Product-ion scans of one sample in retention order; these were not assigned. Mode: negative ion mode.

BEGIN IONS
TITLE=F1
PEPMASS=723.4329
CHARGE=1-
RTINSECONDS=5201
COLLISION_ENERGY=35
211.123 581
253.215 113
255.286 35
275.261 343
293.341 555
342.402 71
389.230 39
421.422 81
443.968 35
447.133 999
461.430 168
466.245 44
469.176 97
487.150 96
488.778 51
495.391 48
510.724 49
529.221 86
610.963 43
645.638 65
661.317 57
663.669 31
677.275 147
678.973 270
680.842 44
703.508 49
704.554 75
705.417 279
END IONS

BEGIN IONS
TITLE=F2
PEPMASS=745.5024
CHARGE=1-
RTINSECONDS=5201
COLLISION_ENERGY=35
256.281 279
279.264 999
280.291 372
391.253 42
392.065 21
415.201 221
416.281 127
465.278 39
466.424 62
483.377 60
489.506 153
490.383 93
493.164 40
507.294 138
508.602 84
509.478 76
510.086 34
610.093 82
678.398 21
681.050 32
682.104 255
686.284 75
694.627 38
END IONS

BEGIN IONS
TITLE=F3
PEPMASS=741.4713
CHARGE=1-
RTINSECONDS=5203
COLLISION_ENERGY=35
277.267 201
279.254 80
280.285 42
283.251 33
483.351 32
505.306 999
END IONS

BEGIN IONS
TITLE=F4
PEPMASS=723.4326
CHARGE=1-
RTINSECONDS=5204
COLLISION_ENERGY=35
211.123 631
253.071 366
275.297 320
293.339 680
387.705 40
447.218 999
459.482 49
479.445 131
487.085 41
511.046 109
516.108 39
523.490 41
529.096 193
533.338 52
535.379 44
549.558 96
555.035 56
606.956 84
611.407 40
647.304 50
649.610 81
661.396 43
662.622 75
663.515 84
677.388 163
679.085 130
703.535 199
705.416 143
END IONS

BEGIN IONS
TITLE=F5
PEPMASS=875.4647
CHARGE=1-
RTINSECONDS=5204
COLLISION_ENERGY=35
514.462 231
551.360 213
564.389 287
592.034 282
616.392 190
637.314 190
693.375 107
696.371 296
719.978 190
741.987 426
780.790 268
792.117 398
810.141 120
817.206 289
818.437 260
829.806 999
830.513 110
832.605 942
838.044 300
840.559 202
856.292 417
857.757 851
858.450 798
END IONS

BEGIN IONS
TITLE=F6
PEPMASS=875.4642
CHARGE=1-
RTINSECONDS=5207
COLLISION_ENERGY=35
287.191 100
293.137 81
300.896 211
379.143 146
456.190 118
526.969 165
528.398 128
543.437 320
547.690 109
715.379 220
756.289 155
760.374 109
797.695 180
816.107 593
830.183 999
831.839 513
END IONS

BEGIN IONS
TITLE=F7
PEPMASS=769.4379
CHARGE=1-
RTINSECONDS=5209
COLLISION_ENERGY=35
277.338 243
279.265 219
283.164 113
305.217 101
310.743 94
423.148 166
439.241 296
452.310 112
453.417 109
457.443 173
463.507 92
472.354 72
489.550 101
512.295 123
516.726 82
533.382 186
595.508 126
665.202 87
683.654 103
685.419 89
687.132 88
697.413 79
709.616 125
723.319 660
725.083 79
727.513 108
733.637 146
751.686 999
END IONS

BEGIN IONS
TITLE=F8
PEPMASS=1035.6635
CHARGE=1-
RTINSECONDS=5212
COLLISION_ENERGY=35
481.250 452
540.408 369
703.619 733
704.385 131
705.005 999
811.500 368
974.643 169
991.725 368
1017.759 235
END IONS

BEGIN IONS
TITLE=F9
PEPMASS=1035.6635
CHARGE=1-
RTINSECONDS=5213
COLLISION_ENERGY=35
705.653 999
706.766 568
729.113 597
765.537 257
774.326 787
872.632 291
952.103 979
992.090 689
995.607 980
1016.942 257
END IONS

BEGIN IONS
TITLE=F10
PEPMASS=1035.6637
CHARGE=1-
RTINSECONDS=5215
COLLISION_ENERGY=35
415.326 251
540.389 364
595.012 999
673.277 413
703.287 416
705.677 977
735.002 724
778.444 471
814.384 616
899.466 519
951.715 555
975.820 696
994.871 992
1014.773 383
END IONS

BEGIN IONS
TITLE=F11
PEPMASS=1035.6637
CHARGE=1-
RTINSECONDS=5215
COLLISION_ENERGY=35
480.321 495
521.541 265
540.130 312
704.142 449
819.746 987
842.379 357
975.525 620
1008.866 952
1019.340 999
END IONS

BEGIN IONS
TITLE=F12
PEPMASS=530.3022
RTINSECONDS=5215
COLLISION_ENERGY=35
480.312 999
END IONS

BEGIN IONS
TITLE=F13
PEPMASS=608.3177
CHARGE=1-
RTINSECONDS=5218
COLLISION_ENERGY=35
328.333 25
333.057 20
346.098 999
476.191 46
520.184 38
547.881 42
548.510 34
563.581 47
564.397 60
570.495 58
572.231 57
589.693 25
END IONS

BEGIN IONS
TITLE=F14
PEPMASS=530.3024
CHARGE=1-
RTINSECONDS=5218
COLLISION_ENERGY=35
281.014 62
480.438 999
512.232 31
END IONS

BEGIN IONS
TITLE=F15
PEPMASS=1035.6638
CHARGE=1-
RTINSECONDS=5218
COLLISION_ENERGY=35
343.083 430
582.490 343
593.068 437
761.804 255
789.958 418
835.129 504
933.193 804
947.271 999
991.583 595
993.155 516
1001.208 371
1005.094 314
END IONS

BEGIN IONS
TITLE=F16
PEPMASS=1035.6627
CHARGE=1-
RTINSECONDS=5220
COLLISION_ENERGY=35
541.430 278
634.310 507
714.437 999
779.478 568
953.079 349
963.843 363
977.514 324
END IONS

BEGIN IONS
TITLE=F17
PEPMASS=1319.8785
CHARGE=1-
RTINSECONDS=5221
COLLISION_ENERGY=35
1016.639 999
END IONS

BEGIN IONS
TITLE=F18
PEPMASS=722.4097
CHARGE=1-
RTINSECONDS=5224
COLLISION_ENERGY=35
226.741 619
277.171 682
340.047 300
393.132 279
423.735 362
442.971 578
444.038 922
461.529 489
467.437 237
482.482 835
485.294 409
532.481 829
550.452 258
568.543 236
606.054 215
609.457 422
618.702 553
621.422 999
648.233 921
656.197 258
662.150 216
662.849 582
678.265 561
703.660 760
END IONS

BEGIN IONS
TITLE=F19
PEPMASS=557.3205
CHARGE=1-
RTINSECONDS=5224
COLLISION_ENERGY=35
226.917 26
255.166 52
312.772 31
375.313 72
391.271 28
431.493 36
444.265 29
445.140 40
461.693 36
465.396 20
470.325 42
473.096 37
475.354 42
480.366 999
483.416 33
485.334 25
513.203 449
517.056 36
522.408 42
525.346 21
539.418 138
540.091 40
547.917 37
END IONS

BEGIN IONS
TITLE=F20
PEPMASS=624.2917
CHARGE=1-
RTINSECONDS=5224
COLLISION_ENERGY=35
354.404 26
367.141 45
371.295 48
373.446 45
380.306 25
409.017 39
413.128 43
480.314 367
536.269 20
540.206 999
548.565 56
564.023 46
605.945 155
END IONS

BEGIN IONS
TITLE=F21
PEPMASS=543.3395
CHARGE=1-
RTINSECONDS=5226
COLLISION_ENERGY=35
433.810 24
481.311 219
482.340 528
483.411 999
525.314 40
END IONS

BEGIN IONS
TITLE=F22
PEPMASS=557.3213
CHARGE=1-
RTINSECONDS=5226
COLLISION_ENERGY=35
185.046 30
226.910 52
255.184 74
286.147 24
331.206 30
349.158 32
374.823 53
375.454 97
385.262 27
411.380 72
421.425 24
433.299 44
438.474 29
441.303 66
445.479 32
467.335 34
480.446 999
487.709 41
500.223 22
513.218 769
517.359 64
526.562 58
529.390 39
538.585 68
539.343 60
END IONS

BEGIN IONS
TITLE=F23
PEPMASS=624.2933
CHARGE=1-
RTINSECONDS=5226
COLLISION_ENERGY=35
338.232 23
382.751 42
395.315 21
449.699 25
480.381 287
481.677 42
510.430 29
525.530 27
540.212 999
552.289 29
556.116 22
564.110 28
585.019 25
589.571 22
605.557 27
606.313 145
END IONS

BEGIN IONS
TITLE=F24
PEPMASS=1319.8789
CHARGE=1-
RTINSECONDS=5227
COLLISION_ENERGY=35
1216.598 999
1262.954 514
END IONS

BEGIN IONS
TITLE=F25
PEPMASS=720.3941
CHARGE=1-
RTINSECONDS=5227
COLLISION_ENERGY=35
207.092 211
226.876 67
247.177 323
274.031 127
277.332 89
278.320 260
352.136 67
391.026 188
415.186 134
433.928 100
465.217 94
480.434 92
484.333 591
485.452 574
549.451 101
590.704 94
620.031 166
662.479 999
675.903 103
677.687 128
688.206 134
702.115 80
703.010 208
703.710 120
704.801 221
713.064 391
END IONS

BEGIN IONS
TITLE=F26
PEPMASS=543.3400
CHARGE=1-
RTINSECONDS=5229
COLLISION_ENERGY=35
480.330 42
481.454 218
482.379 212
483.440 999
525.011 23
525.688 26
END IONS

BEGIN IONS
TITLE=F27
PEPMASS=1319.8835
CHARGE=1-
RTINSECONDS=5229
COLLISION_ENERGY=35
817.372 403
1302.839 999
END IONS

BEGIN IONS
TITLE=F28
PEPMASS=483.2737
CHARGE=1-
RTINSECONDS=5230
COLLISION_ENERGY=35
153.100 148
227.105 82
228.129 40
255.262 999
257.209 25
280.269 84
336.320 46
372.316 24
386.477 22
391.415 26
392.417 145
413.309 40
421.277 156
424.047 28
428.438 31
429.325 80
447.716 23
465.715 113
469.276 270
470.372 55
END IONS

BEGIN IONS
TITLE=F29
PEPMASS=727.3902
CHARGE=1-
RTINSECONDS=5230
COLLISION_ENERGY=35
227.033 23
249.133 171
249.761 34
267.303 56
277.182 180
279.318 418
342.994 59
371.024 29
385.223 25
392.419 26
427.102 29
427.755 39
431.290 150
448.716 35
449.349 54
450.375 33
464.461 67
472.289 26
509.195 24
535.270 29
596.741 24
601.306 28
663.245 999
667.117 66
681.257 743
699.587 53
709.172 72
709.802 52
END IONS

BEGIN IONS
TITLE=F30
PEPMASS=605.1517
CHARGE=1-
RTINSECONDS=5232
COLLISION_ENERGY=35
268.178 36
269.219 999
311.078 63
443.142 41
455.385 24
473.172 374
545.317 261
563.259 587
END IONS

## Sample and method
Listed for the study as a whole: Petroselinum crispum, blank sample
Mass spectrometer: LTQ-FT (Thermo Fisher Scientific)
This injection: organism: Petroselinum crispum; cultivar: Paramount; tissue: shoot; treatment: greenhouse grown, 34S labeled
Study: LC-MS analysis of parsley
